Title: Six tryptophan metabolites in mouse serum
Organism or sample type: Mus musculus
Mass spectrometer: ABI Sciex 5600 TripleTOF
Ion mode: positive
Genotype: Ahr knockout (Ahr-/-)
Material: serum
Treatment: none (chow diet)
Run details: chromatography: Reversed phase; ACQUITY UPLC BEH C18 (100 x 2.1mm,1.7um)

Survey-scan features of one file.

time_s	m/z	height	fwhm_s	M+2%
1116	136.1117	2.1e2	16	-
1119	627.5339	7.3e2	140	-
1119	798.5916	7.1e2	16	-
1119	776.5548	6.3e2	26	-
1119	759.5680	5.0e2	31	-
1119	846.5945	4.7e2	18	-
1119	673.5247	4.6e2	16	-
1119	818.6049	3.9e2	28	-
1119	341.1760	3.7e2	26	-
1119	709.5141	3.2e2	34	-
1119	817.0788	3.0e2	36	-
1119	704.5551	2.9e2	36	-
1119	947.7544	2.9e2	18	-
1119	100.9559	2.8e2	49	-
1119	320.1637	2.7e2	10	-
1119	465.3579	2.7e2	49	-
1119	418.2539	2.7e2	18	-
1119	428.7761	2.6e2	26	-
1119	338.3405	2.5e2	18	-
1122	745.5922	7.3e2	104	-
1122	493.3892	6.1e2	13	-
1122	841.6358	5.7e2	36	-
1122	422.7710	5.5e2	34	-
1122	945.7281	3.5e2	39	-
1122	341.3044	3.0e2	57	-
1122	892.5324	2.7e2	21	-
1122	478.3278	2.7e2	21	-
1122	782.6578	2.5e2	26	-
1122	128.9596	1.9e2	34	-
1124	787.6645	9.8e2	83	-
1124	686.9006	6.0e2	44	-
1124	664.4542	5.4e2	23	-
1124	766.6519	4.9e2	49	-
1124	60.0440	4.6e2	215	-
1124	686.4386	4.3e2	36	-
1124	740.6370	3.4e2	28	-
1124	428.2952	3.0e2	31	-
1124	426.2860	2.9e2	44	-
1124	399.2519	2.3e2	54	-
1124	439.3408	2.0e2	26	-
1124	97.9995	1.7e2	57	-
1127	848.6161	8.9e2	47	-
1127	385.3339	7.4e2	73	-
1127	927.7264	7.3e2	80	-
1127	817.5754	5.0e2	26	-
1127	868.5481	4.6e2	23	-
1127	665.4529	4.3e2	18	-
1127	607.5635	3.9e2	49	-
1127	638.5603	3.8e2	47	-
1127	838.5604	3.0e2	21	-
1127	340.1864	2.4e2	16	-
1127	639.4945	2.4e2	28	-
1127	783.6021	2.2e2	36	-
1129	708.5091	4.9e2	54	-
1129	803.6129	4.4e2	21	-
1129	864.6429	4.1e2	44	-
1129	341.1797	3.3e2	39	-
1129	405.7957	3.2e2	36	-
1129	645.5367	2.9e2	34	-
1129	435.2740	2.5e2	23	-
1132	198.1269	6.0e2	10	-
1132	844.6151	4.3e2	36	-
1132	805.6341	3.9e2	23	-
1132	688.5540	3.3e2	26	-
1132	573.4879	2.9e2	23	-
1132	840.5740	2.6e2	26	-
1132	818.5685	2.4e2	16	-
1132	849.6656	1.9e2	23	-
1132	880.5788	1.6e2	26	-
1134	799.6057	4.3e2	34	-
1134	809.6392	4.2e2	18	-
1134	850.6210	3.5e2	21	-
1134	928.7392	3.2e2	18	-
1134	703.5567	2.1e2	28	-
1134	313.2750	1.4e2	21	-
1137	269.2479	1.1e3	13	-
1137	704.4864	8.6e2	13	-
1137	662.3138	4.4e2	44	-
1137	847.5519	3.6e2	26	-
1137	613.4808	3.4e2	67	-
1137	383.3236	3.4e2	21	-
1137	401.2756	2.7e2	18	-
1137	419.7833	2.3e2	31	-
1137	261.1303	2.1e2	28	-
1140	425.7849	5.0e2	34	-
1140	604.5365	4.4e2	13	-
1140	816.5775	4.2e2	36	-
1140	251.2355	4.2e2	16	-
1140	748.6009	3.4e2	28	-
1140	718.4639	3.3e2	10	-
1140	400.7773	2.7e2	52	-
1140	897.6777	2.1e2	28	-
1142	782.5748	4.7e2	36	-
1142	385.8343	3.3e2	49	-
1142	408.7650	3.0e2	21	-
1142	832.5740	2.9e2	21	-
1142	846.5506	2.7e2	26	-
1142	833.6491	2.4e2	16	-
1142	469.1829	2.3e2	36	-
1142	406.2984	2.3e2	21	-
1142	798.5599	2.2e2	16	-
1142	791.5605	1.7e2	16	-
1145	643.2853	9.8e2	39	19
1145	872.9392	3.2e2	16	-
1145	413.2682	2.9e2	16	-
1145	807.5802	2.2e2	13	-
1145	409.1626	2.2e2	28	-
1145	341.1733	2.0e2	10	-
1145	659.2506	2.0e2	16	-
1147	603.2918	1.2e3	39	-
1147	361.2749	3.2e2	41	-
1147	385.2931	1.7e2	26	-
1147	392.2896	1.6e2	28	-
1150	621.3028	1.0e3	36	-
1150	331.2630	9.1e2	16	-
1150	623.3132	3.8e2	36	-
1150	330.1300	2.8e2	23	-
1150	308.2663	2.6e2	10	-
1150	437.2316	2.4e2	21	-
1150	429.3184	2.2e2	13	-
1150	305.1589	1.9e2	26	-
1150	185.1142	1.5e2	34	-
1153	173.0787	2.3e2	23	-
1155	144.9811	1.8e2	21	-
1155	239.0875	1.7e2	41	-
1158	158.0023	1.2e2	21	-
1158	181.0827	1.1e2	26	-
1158	55.0112	1.1e2	21	-
1158	137.9633	1.1e2	26	-
1158	125.0898	6.6e1	18	-
1160	225.9113	1.6e2	21	-
1160	363.0753	1.0e2	21	-
1160	341.0930	9.5e1	23	-
1160	146.9792	8.4e1	18	-
1160	125.9859	6.6e1	21	-
1163	184.8850	1.6e2	28	-
1163	117.9580	6.4e1	13	-
1166	331.8837	2.2e2	16	-
1166	245.8797	2.1e2	16	-
1166	240.8865	1.3e2	16	-
1166	80.0492	9.6e1	21	-
1168	353.8318	2.5e2	10	-
1168	130.9305	1.7e2	10	-
1168	286.8805	9.6e1	13	-
1171	241.8837	1.3e3	34	26
1171	212.8806	5.8e2	18	-
1171	253.9076	5.0e2	16	-
1171	312.8078	2.5e2	13	-
1171	290.8576	2.2e2	23	-
1171	360.8083	2.1e2	18	-
1171	429.7372	2.0e2	16	-
1171	135.9262	9.4e1	23	-
1171	189.8647	8.6e1	16	-
1173	370.8342	5.7e2	23	-
1173	368.8376	1.5e2	21	-
1173	285.8222	1.2e2	13	-
1173	245.8530	1.2e2	18	-
1173	119.0877	6.7e1	26	-
1179	362.7871	2.0e2	16	-
1179	150.9294	1.3e2	16	-
1179	197.4987	9.4e1	21	-
1179	422.7146	9.1e1	16	-
1179	226.9084	8.7e1	21	-
1181	149.9552	2.6e2	28	-
1181	382.7869	2.5e2	18	-
1181	452.7823	1.2e2	18	-
1181	201.0084	9.3e1	23	-
1184	570.7145	3.3e2	16	-
1184	246.3695	1.5e2	10	-
